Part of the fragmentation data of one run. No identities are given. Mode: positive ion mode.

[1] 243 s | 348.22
189.0917 (0.027) 193.0861 (0.025) 207.1026 (0.022) 217.0866 (0.022) 235.0966 (0.031)
249.1133 (0.034) 253.1074 (0.035) 267.0871 (0.023) 267.1233 (0.043) 277.1076 (0.026)
281.1008 (0.026) 295.1179 (0.051) 299.1123 (0.023) 313.0923 (0.024) 313.1280 (0.051)
330.1352 (0.037) 331.1335 (0.029) 348.2184 (1.000)

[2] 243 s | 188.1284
79.0545 (0.076) 83.0858 (0.127) 86.0603 (0.034) 93.0701 (0.038) 97.1013 (0.279)
107.0857 (0.322) 109.1013 (0.035) 114.0916 (0.044) 124.1123 (0.156) 125.0963 (0.378)
128.0708 (0.061) 135.0806 (0.263) 142.1230 (0.213) 146.0815 (0.045) 152.1073 (0.094)
153.0912 (0.194) 170.1178 (1.000) 171.1021 (0.036)

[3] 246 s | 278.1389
218.1185 (0.027) 228.1024 (0.087) 246.1129 (1.000) 278.1390 (0.265)

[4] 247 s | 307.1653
99.0443 (0.020) 107.0857 (0.022) 119.0859 (0.023) 131.0862 (0.024) 145.1014 (0.024)
157.1014 (0.024) 173.0961 (0.030) 229.1351 (0.114) 247.1071 (0.020) 257.1285 (0.051)
261.1120 (0.027) 261.1606 (0.051) 274.1316 (0.025) 275.1041 (0.037) 275.1393 (0.208)
289.1187 (0.042) 289.1547 (0.936) 307.1654 (1.000)

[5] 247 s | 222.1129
131.0858 (0.016) 134.0601 (0.029) 136.1122 (0.029) 148.0393 (0.042) 148.0756 (0.032)
148.1118 (0.030) 149.0963 (0.023) 162.0908 (0.019) 176.1070 (0.082) 177.0913 (0.053)
177.1104 (0.019) 178.1228 (0.065) 190.1226 (0.036) 194.1179 (0.672) 204.1020 (0.074)
204.1387 (0.079) 205.0863 (0.053) 222.1131 (1.000)

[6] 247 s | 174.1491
79.0545 (0.131) 81.0701 (0.446) 83.0494 (0.128) 86.0602 (0.114) 93.0700 (0.395)
95.0857 (0.236) 97.0650 (0.264) 97.1013 (0.560) 100.0758 (0.149) 100.1122 (0.084)
111.1170 (0.215) 114.0915 (0.041) 114.1279 (0.075) 121.1013 (0.721) 139.1119 (1.000)
156.1386 (0.218) 157.1226 (0.048) 174.1492 (0.056)

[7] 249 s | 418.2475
77.0056 (0.441) 89.0598 (0.020) 95.0160 (0.500) 117.0911 (0.023) 121.0317 (0.060)
145.0682 (0.564) 147.0474 (1.000) 165.0580 (0.046) 189.0944 (0.268) 191.0736 (0.158)
233.1208 (0.035) 235.0999 (0.078) 277.1464 (0.023) 365.1995 (0.111)

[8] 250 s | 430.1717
117.0548 (0.383) 243.1014 (0.311) 289.1088 (0.367) 303.1243 (0.354) 317.1036 (0.369)
331.1189 (0.490) 331.1559 (0.294) 335.1145 (0.434) 349.1304 (0.776) 359.1127 (0.275)
359.1505 (0.282) 363.1061 (0.282) 367.1410 (0.526) 377.1246 (0.736) 377.1627 (0.431)
395.1321 (1.000) 395.1748 (0.273) 413.1410 (0.453)

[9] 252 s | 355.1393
157.1014 (0.550) 173.0962 (0.530) 187.1120 (0.592) 189.0913 (0.641) 203.1070 (0.528)
213.0924 (0.526) 231.1010 (0.613) 245.1162 (0.663) 259.0956 (0.517) 273.1126 (0.643)
277.1093 (0.560) 291.1239 (0.853) 309.1354 (0.528) 319.1188 (0.740) 323.1219 (0.706)
337.1331 (1.000) 338.1243 (0.536) 355.1389 (0.923)

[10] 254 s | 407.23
95.0493 (0.068) 143.0863 (0.055) 171.1171 (0.052) 227.1075 (0.056) 241.1215 (0.068)
255.1027 (0.053) 283.1350 (0.054) 301.1444 (0.055) 325.1439 (0.058) 343.1564 (0.065)
361.1333 (0.055) 363.2369 (0.114) 371.1540 (0.090) 375.1176 (0.050) 375.1594 (0.104)
389.1216 (0.145) 389.1763 (0.115) 407.2248 (1.000)

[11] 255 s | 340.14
162.0917 (0.166) 166.1229 (0.156) 206.0816 (0.299) 248.0922 (0.689) 262.1073 (0.126)
266.1026 (1.000) 276.1252 (0.093) 280.1174 (0.166) 290.1030 (0.139) 294.1337 (0.071)
305.1024 (0.065) 305.1394 (0.109) 308.1133 (0.320) 322.1303 (0.192) 322.1664 (0.082)
323.1137 (0.087) 323.1528 (0.097) 340.1403 (0.347)

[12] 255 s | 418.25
77.0057 (0.133) 95.0161 (0.354) 121.0318 (0.084) 145.0685 (0.060) 147.0476 (1.000)
165.0578 (0.107) 189.0922 (0.056) 191.0733 (0.128) 235.0993 (0.084) 277.1076 (0.057)
305.1020 (0.058) 319.1184 (0.075) 323.1133 (0.064) 337.1290 (0.101) 347.1135 (0.053)
351.1086 (0.063) 365.1237 (0.110) 383.1335 (0.141)

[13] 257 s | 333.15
93.0700 (0.043) 95.0494 (0.026) 119.0860 (0.026) 123.0806 (0.025) 135.0806 (0.030)
157.1014 (0.030) 203.1071 (0.029) 227.1082 (0.025) 255.1125 (0.034) 270.1005 (0.108)
272.1153 (0.041) 273.1219 (0.049) 283.1081 (0.074) 287.1305 (0.029) 301.1184 (1.000)
315.0959 (0.038) 315.1286 (0.047) 315.1658 (0.033)

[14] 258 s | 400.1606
204.1023 (0.135) 246.1130 (0.154) 262.1080 (0.368) 292.1180 (0.145) 301.1074 (0.163)
318.0978 (0.513) 319.1181 (0.246) 319.1546 (0.154) 322.1293 (0.281) 336.1084 (0.349)
337.1289 (0.215) 347.1131 (0.224) 347.1500 (0.170) 350.1244 (1.000) 365.1234 (0.362)
365.1615 (0.253) 368.1348 (0.920) 383.1315 (0.195)

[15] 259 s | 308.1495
188.1065 (0.021) 202.1229 (0.036) 230.1180 (0.288) 258.1127 (0.061) 262.1441 (0.109)
276.1232 (0.141) 290.1390 (1.000) 308.1496 (0.687)

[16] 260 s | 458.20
299.0920 (0.388) 299.1273 (0.428) 313.1068 (0.375) 317.1027 (0.394) 345.1013 (0.448)
345.1283 (0.438) 349.1287 (0.380) 359.1497 (0.519) 363.1050 (0.554) 377.1207 (0.701)
387.1434 (0.393) 395.1321 (0.467) 405.1168 (0.570) 405.1616 (0.767) 423.1282 (1.000)
423.1692 (0.654) 441.1359 (0.364) 447.3467 (0.457)

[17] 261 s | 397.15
95.0494 (0.368) 213.0916 (0.478) 227.1073 (0.426) 231.1016 (0.376) 241.1212 (0.347)
245.1170 (0.361) 255.1005 (0.353) 273.1132 (0.488) 287.1284 (0.354) 301.1079 (0.496)
315.1237 (0.429) 319.1216 (0.356) 333.1353 (0.593) 351.1448 (0.338) 361.1273 (0.491)
365.1346 (0.542) 379.1402 (0.805) 397.1443 (1.000)

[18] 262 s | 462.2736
77.0057 (0.195) 95.0161 (0.449) 121.0318 (0.070) 145.0682 (0.247) 147.0474 (1.000)
165.0581 (0.071) 189.0944 (0.109) 191.0737 (0.236) 235.0999 (0.046) 409.2265 (0.047)

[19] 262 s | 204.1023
75.0444 (0.196) 130.0653 (1.000) 158.0602 (0.024) 173.0837 (0.023) 204.1024 (0.507)

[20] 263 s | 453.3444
96.0809 (0.128) 113.1075 (0.072) 114.0915 (0.351) 208.1812 (0.027) 209.1652 (0.422)
210.1490 (0.015) 226.1918 (0.117) 227.1758 (0.056) 228.1597 (0.107) 321.2649 (0.023)
322.2492 (0.406) 339.2761 (0.034) 340.2603 (0.055) 435.3337 (0.729) 453.3443 (1.000)

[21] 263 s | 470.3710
96.0809 (0.052) 113.1076 (0.025) 114.0916 (0.148) 209.1653 (0.198) 226.1919 (0.063)
227.1761 (0.029) 228.1598 (0.049) 322.2493 (0.233) 339.2761 (0.022) 340.2599 (0.033)
435.3338 (0.493) 453.3445 (1.000)

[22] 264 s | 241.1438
85.0286 (0.176) 101.0235 (0.851) 107.0857 (0.146) 109.0650 (0.103) 121.0650 (0.133)
121.1014 (0.146) 123.0807 (0.076) 123.1170 (0.368) 125.0963 (0.085) 131.0857 (0.073)
139.1120 (0.078) 149.0963 (0.071) 163.0757 (0.067) 165.0914 (0.210) 167.0705 (0.086)
181.0866 (0.076) 223.1333 (1.000) 241.1438 (0.423)

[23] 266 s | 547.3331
87.0443 (0.113) 89.0599 (1.000) 131.0706 (0.037) 133.0861 (0.639) 177.1125 (0.137)
447.3465 (0.027)

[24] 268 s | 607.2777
93.0700 (0.026) 95.0493 (0.035) 136.1131 (0.030) 167.0706 (0.029) 228.1049 (0.031)
241.1349 (0.086) 257.0948 (0.027) 257.1292 (0.039) 261.1252 (0.031) 271.1100 (0.034)
271.1439 (0.038) 272.1533 (0.029) 273.1600 (0.609) 299.1045 (0.064) 305.1504 (0.198)
317.1135 (0.575) 589.2723 (0.184) 607.2791 (1.000)

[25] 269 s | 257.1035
93.0703 (0.012) 105.0549 (0.016) 105.0699 (0.012) 107.0857 (0.012) 119.0858 (0.011)
133.1014 (0.011) 151.0757 (0.017) 159.0923 (0.013) 161.0965 (0.013) 165.0912 (0.015)
171.0654 (0.011) 171.0796 (0.013) 179.0708 (0.019) 186.1029 (0.393) 193.0850 (0.013)
214.0979 (0.223) 239.1194 (0.024) 257.1037 (1.000)

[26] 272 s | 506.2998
77.0056 (0.225) 95.0160 (0.443) 121.0317 (0.068) 145.0681 (0.194) 147.0474 (1.000)
165.0580 (0.071) 189.0944 (0.094) 191.0736 (0.240) 235.0999 (0.061) 453.2523 (0.035)

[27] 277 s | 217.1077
83.0494 (0.182) 89.0599 (0.112) 101.0598 (0.149) 111.0443 (0.725) 121.0650 (0.079)
125.0597 (0.094) 127.0756 (0.077) 129.0548 (0.197) 139.0751 (0.070) 143.0858 (0.068)
155.0705 (1.000) 157.0863 (0.082) 157.1018 (0.092) 167.0705 (0.075) 171.1167 (0.068)
173.0812 (0.942) 199.0965 (0.102) 217.1071 (0.632)

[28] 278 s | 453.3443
83.0858 (0.025) 100.1122 (0.292) 111.0442 (0.022) 127.0867 (0.015) 128.0707 (0.030)
139.0868 (0.035) 140.0707 (0.016) 182.1543 (0.089) 209.1653 (0.293) 210.1492 (0.248)
226.1918 (0.101) 227.1759 (0.018) 228.1596 (0.025) 326.2805 (0.053) 336.2284 (0.100)
417.3231 (0.021) 435.3337 (0.345) 453.3444 (1.000)

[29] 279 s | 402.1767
117.0548 (0.968) 243.1015 (0.307) 247.0966 (0.326) 261.1126 (0.381) 275.1278 (0.424)
289.1068 (0.489) 303.1223 (0.453) 307.1174 (0.575) 317.1022 (0.344) 321.1332 (0.706)
331.1174 (0.346) 335.1124 (0.348) 339.1438 (0.608) 349.1280 (0.783) 349.1654 (0.363)
353.1234 (0.400) 367.1388 (1.000) 385.1502 (0.431)

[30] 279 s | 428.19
241.1227 (0.302) 269.1176 (0.312) 287.1281 (0.381) 301.1434 (0.380) 315.1230 (0.406)
329.1389 (0.504) 333.1340 (0.437) 347.1125 (0.469) 347.1501 (0.632) 357.1336 (0.385)
365.1218 (0.365) 365.1624 (0.369) 375.1063 (0.313) 375.1449 (0.856) 393.1164 (0.511)
393.1560 (1.000) 411.1733 (0.459) 428.1962 (0.489)

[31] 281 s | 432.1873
231.1021 (0.350) 259.0973 (0.401) 273.1130 (0.452) 291.1231 (0.388) 301.1072 (0.494)
305.1019 (0.430) 319.1183 (0.637) 333.1337 (0.551) 337.1286 (0.573) 347.1128 (0.539)
351.1071 (0.357) 351.1446 (0.677) 361.1278 (0.370) 365.1233 (0.546) 369.1565 (0.375)
379.1389 (1.000) 383.1334 (0.363) 397.1504 (0.962)

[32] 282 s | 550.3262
77.0057 (0.200) 89.0599 (0.024) 95.0161 (0.505) 117.0913 (0.021) 121.0318 (0.077)
145.0683 (0.226) 147.0475 (1.000) 165.0581 (0.083) 189.0944 (0.101) 191.0737 (0.267)
235.1000 (0.090) 497.2789 (0.028)

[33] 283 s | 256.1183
93.0699 (0.024) 122.0604 (0.035) 136.0757 (0.068) 150.0551 (0.021) 151.0755 (0.021)
164.0708 (0.115) 168.1017 (0.038) 178.1222 (0.028) 179.0710 (0.025) 182.0815 (0.041)
192.0658 (0.374) 196.0972 (0.240) 206.1180 (0.042) 224.0923 (1.000) 224.1285 (0.054)
238.1075 (0.023) 238.1440 (0.269) 256.1187 (0.045)

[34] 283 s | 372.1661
203.1066 (0.231) 217.1228 (0.220) 231.1023 (0.338) 245.1176 (0.307) 259.0974 (0.316)
263.1278 (0.275) 273.1129 (0.373) 277.1077 (0.386) 291.1232 (0.671) 291.1589 (0.200)
305.1023 (0.289) 309.1324 (0.528) 319.1181 (0.527) 319.1544 (0.341) 323.1135 (0.242)
337.1283 (1.000) 337.1659 (0.373) 355.1397 (0.602)

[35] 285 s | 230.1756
84.0810 (0.022) 112.1123 (0.276) 124.0760 (0.022) 130.1229 (0.323) 138.0916 (0.021)
166.0864 (0.021) 174.1129 (1.000) 230.1752 (0.359)

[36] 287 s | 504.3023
87.0443 (0.045) 89.0600 (0.365) 117.0549 (1.000) 133.0862 (0.265) 161.0812 (0.120)
177.1125 (0.083) 487.2747 (0.041)

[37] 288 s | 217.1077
79.0546 (0.089) 83.0495 (0.203) 89.0597 (0.096) 93.0701 (0.078) 97.0651 (0.077)
101.0599 (0.155) 107.0492 (0.123) 111.0443 (0.610) 129.0548 (0.200) 139.0757 (0.105)
143.0856 (0.098) 155.0705 (1.000) 157.0868 (0.090) 157.1020 (0.121) 171.1169 (0.122)
173.0812 (0.828) 199.0964 (0.102) 217.1070 (0.552)

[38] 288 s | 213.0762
79.0546 (0.089) 81.0702 (0.052) 93.0337 (0.340) 93.0701 (0.072) 95.0493 (0.050)
97.0650 (0.313) 107.0857 (0.110) 109.0650 (0.048) 111.0805 (0.051) 125.0600 (0.795)
135.0806 (0.116) 149.0963 (0.053) 153.0549 (1.000) 153.0908 (0.095) 163.0759 (0.048)
167.1071 (0.079) 171.0657 (0.143) 195.1020 (0.107)

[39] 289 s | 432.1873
231.1023 (0.427) 273.1125 (0.422) 277.1076 (0.416) 291.1228 (0.556) 301.1072 (0.417)
305.1387 (0.412) 319.1181 (0.721) 333.1335 (0.707) 337.1284 (0.798) 347.1128 (0.550)
351.1449 (0.758) 361.1281 (0.474) 365.1240 (0.672) 369.1577 (0.431) 379.1364 (1.000)
379.1849 (0.428) 383.1333 (0.456) 397.1463 (0.935)

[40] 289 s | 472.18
285.1125 (0.520) 327.1232 (0.517) 331.1182 (0.589) 331.1559 (0.452) 341.1014 (0.469)
345.1340 (0.527) 359.1132 (0.726) 373.1256 (0.571) 373.1681 (0.681) 377.1208 (0.685)
391.1368 (0.875) 401.1654 (0.499) 409.1485 (0.580) 419.1324 (0.543) 419.1802 (0.624)
423.1234 (0.482) 437.1375 (1.000) 437.1885 (0.446)

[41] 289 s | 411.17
107.0855 (0.183) 157.1011 (0.203) 199.1115 (0.200) 227.1072 (0.253) 241.1230 (0.259)
255.1008 (0.206) 263.0891 (0.289) 269.1177 (0.270) 273.1130 (0.183) 287.1283 (0.252)
315.1232 (0.267) 329.1394 (0.299) 333.1353 (0.192) 347.1536 (0.287) 375.1459 (0.286)
379.1491 (0.279) 393.1576 (0.350) 411.1654 (1.000)

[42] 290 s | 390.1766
109.0649 (0.475) 207.1024 (0.314) 217.0869 (0.369) 231.1021 (0.492) 249.1121 (0.494)
259.0979 (0.432) 263.0921 (0.413) 277.1075 (0.696) 291.1233 (0.387) 295.1172 (0.626)
305.1018 (0.492) 309.1330 (0.661) 323.1133 (0.668) 327.1436 (0.383) 337.1282 (0.738)
341.1224 (0.517) 355.1393 (1.000) 359.1829 (0.458)

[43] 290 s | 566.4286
96.0809 (0.103) 113.1075 (0.046) 114.0915 (0.348) 208.1815 (0.018) 209.1652 (0.319)
226.1918 (0.090) 227.1759 (0.036) 228.1598 (0.126) 321.2651 (0.026) 322.2492 (0.222)
339.2761 (0.058) 340.2599 (0.022) 341.2440 (0.046) 435.3336 (0.178) 452.3610 (0.018)
453.3444 (0.048) 548.4179 (0.442) 566.4286 (1.000)

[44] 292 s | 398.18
123.0918 (0.049) 215.1077 (0.042) 229.1228 (0.043) 257.1176 (0.051) 271.1332 (0.061)
289.1434 (0.053) 299.1280 (0.074) 300.2325 (0.067) 303.1232 (0.066) 317.1384 (0.124)
318.2431 (1.000) 320.1147 (0.040) 331.1187 (0.040) 335.1496 (0.084) 345.1334 (0.110)
345.1710 (0.047) 363.1445 (0.211) 381.1555 (0.144)

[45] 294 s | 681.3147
138.0916 (0.216) 162.0552 (0.146) 194.0816 (0.056) 241.0974 (0.083) 257.0924 (0.063)
269.1286 (0.236) 283.1441 (0.088) 285.1231 (0.063) 299.1027 (0.102) 301.1546 (0.140)
305.1494 (0.085) 317.1136 (1.000) 319.1289 (0.137) 456.2139 (0.139) 587.2512 (0.158)
599.2509 (0.127) 617.2617 (0.481) 649.2905 (0.058)

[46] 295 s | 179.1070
81.0703 (0.041) 91.0544 (0.087) 93.0700 (0.109) 105.0701 (0.177) 107.0857 (0.251)
109.0650 (0.048) 119.0857 (0.165) 121.0650 (0.076) 123.0805 (0.050) 133.0647 (0.053)
133.1013 (0.463) 137.0598 (0.053) 137.0965 (0.061) 151.0759 (0.053) 151.1120 (0.051)
161.0599 (0.045) 161.0963 (0.240) 179.1066 (1.000)

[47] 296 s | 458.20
285.1126 (0.386) 299.1281 (0.651) 303.1233 (0.391) 313.1428 (0.465) 317.1390 (0.558)
327.1227 (0.531) 345.1338 (0.645) 359.1496 (0.617) 363.1448 (0.435) 373.1286 (0.462)
377.1200 (0.443) 377.1627 (0.740) 387.1440 (0.490) 391.1426 (0.532) 395.1275 (0.455)
405.1569 (0.840) 423.1723 (1.000) 447.3479 (0.385)

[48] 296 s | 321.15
105.0701 (0.027) 107.0855 (0.027) 145.1015 (0.026) 157.1013 (0.028) 171.1171 (0.028)
173.0961 (0.029) 187.1118 (0.030) 215.1211 (0.078) 229.1197 (0.026) 243.1133 (1.000)
257.1273 (0.062) 261.1188 (0.026) 271.1089 (0.048) 275.1340 (0.040) 289.1182 (0.084)
289.1547 (0.066) 303.1273 (0.046) 303.1625 (0.035)

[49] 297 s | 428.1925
269.1176 (0.341) 287.1277 (0.443) 301.1072 (0.334) 301.1432 (0.384) 315.1230 (0.513)
329.1388 (0.522) 333.1341 (0.471) 347.1130 (0.302) 347.1497 (0.742) 351.1455 (0.305)
357.1335 (0.343) 361.1289 (0.342) 365.1603 (0.322) 375.1450 (0.772) 379.1404 (0.418)
393.1163 (0.401) 393.1554 (1.000) 411.1695 (0.583)

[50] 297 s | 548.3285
87.0443 (0.050) 89.0599 (0.399) 117.0548 (1.000) 133.0862 (0.282) 161.0813 (0.117)
177.1128 (0.076) 531.3030 (0.028)

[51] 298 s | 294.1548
87.0443 (1.000) 105.0548 (0.378) 155.0705 (0.357) 173.0812 (0.353) 191.0917 (0.240)
258.1126 (0.022) 259.1178 (0.056) 276.1230 (0.042) 276.2323 (0.023) 277.1284 (0.023)

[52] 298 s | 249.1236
162.0917 (0.023) 190.0866 (0.690) 204.1024 (1.000) 232.0972 (0.183) 249.1254 (0.120)

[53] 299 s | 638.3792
77.0057 (0.195) 87.0443 (0.022) 89.0600 (0.051) 95.0161 (0.565) 117.0912 (0.031)
121.0318 (0.086) 145.0682 (0.202) 147.0475 (1.000) 165.0581 (0.087) 189.0944 (0.097)
191.0738 (0.300) 235.1001 (0.091)

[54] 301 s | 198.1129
110.0604 (0.021) 124.0760 (1.000) 138.0916 (0.200) 152.1070 (0.032) 166.0866 (0.132)
180.1383 (0.034) 198.1128 (0.412)

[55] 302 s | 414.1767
117.0550 (0.331) 127.0757 (0.300) 273.1123 (0.329) 287.1281 (0.338) 301.1073 (0.343)
315.1231 (0.356) 315.1597 (0.278) 319.1180 (0.423) 333.1334 (0.614) 337.1291 (0.313)
347.1132 (0.312) 351.1447 (0.568) 361.1281 (0.593) 361.1660 (0.408) 365.1213 (0.309)
379.1390 (1.000) 379.1777 (0.466) 397.1481 (0.504)

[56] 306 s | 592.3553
87.0443 (0.055) 89.0599 (0.386) 117.0548 (1.000) 133.0862 (0.253) 161.0812 (0.106)
177.1125 (0.081)

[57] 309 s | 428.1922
227.1076 (0.250) 255.1019 (0.245) 269.1177 (0.297) 273.1122 (0.259) 287.1284 (0.416)
301.1436 (0.305) 315.1231 (0.465) 329.1388 (0.415) 333.1338 (0.489) 343.1192 (0.246)
347.1497 (0.620) 351.1445 (0.319) 361.1290 (0.305) 365.1627 (0.368) 375.1443 (0.625)
379.1399 (0.324) 393.1559 (1.000) 411.1694 (0.478)

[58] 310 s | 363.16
157.1017 (0.051) 173.0972 (0.051) 186.0914 (0.060) 211.1115 (0.057) 229.0973 (0.062)
232.0974 (0.064) 239.1431 (0.065) 257.0927 (1.000) 257.1168 (0.058) 267.1382 (0.051)
271.1079 (0.145) 285.1497 (0.061) 299.1020 (0.258) 303.1299 (0.080) 317.1406 (0.072)
331.1290 (0.464) 345.1346 (0.076) 345.1755 (0.090)

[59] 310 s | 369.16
109.0649 (0.599) 145.1017 (0.584) 187.1116 (0.569) 199.1124 (0.599) 203.1068 (0.808)
213.0917 (0.704) 217.1228 (0.668) 227.1070 (0.686) 231.1014 (0.859) 245.1174 (0.900)
259.1339 (0.667) 273.1128 (0.957) 287.1281 (0.692) 291.1230 (0.910) 305.1390 (0.925)
319.1190 (0.578) 333.1336 (0.823) 351.1428 (1.000)

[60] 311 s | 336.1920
81.0338 (0.047) 97.0762 (0.035) 98.0602 (0.084) 107.0494 (0.034) 135.0809 (0.027)
161.0964 (0.121) 163.0758 (0.122) 258.1498 (0.052) 259.1445 (0.100) 276.1605 (0.053)
276.1964 (0.035) 287.1394 (1.000) 300.1695 (0.032) 301.1552 (0.145) 318.1370 (0.037)
318.1805 (0.183) 319.1649 (0.062) 336.1881 (0.810)

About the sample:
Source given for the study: environmental samples
MS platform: Q Exactive
Sample: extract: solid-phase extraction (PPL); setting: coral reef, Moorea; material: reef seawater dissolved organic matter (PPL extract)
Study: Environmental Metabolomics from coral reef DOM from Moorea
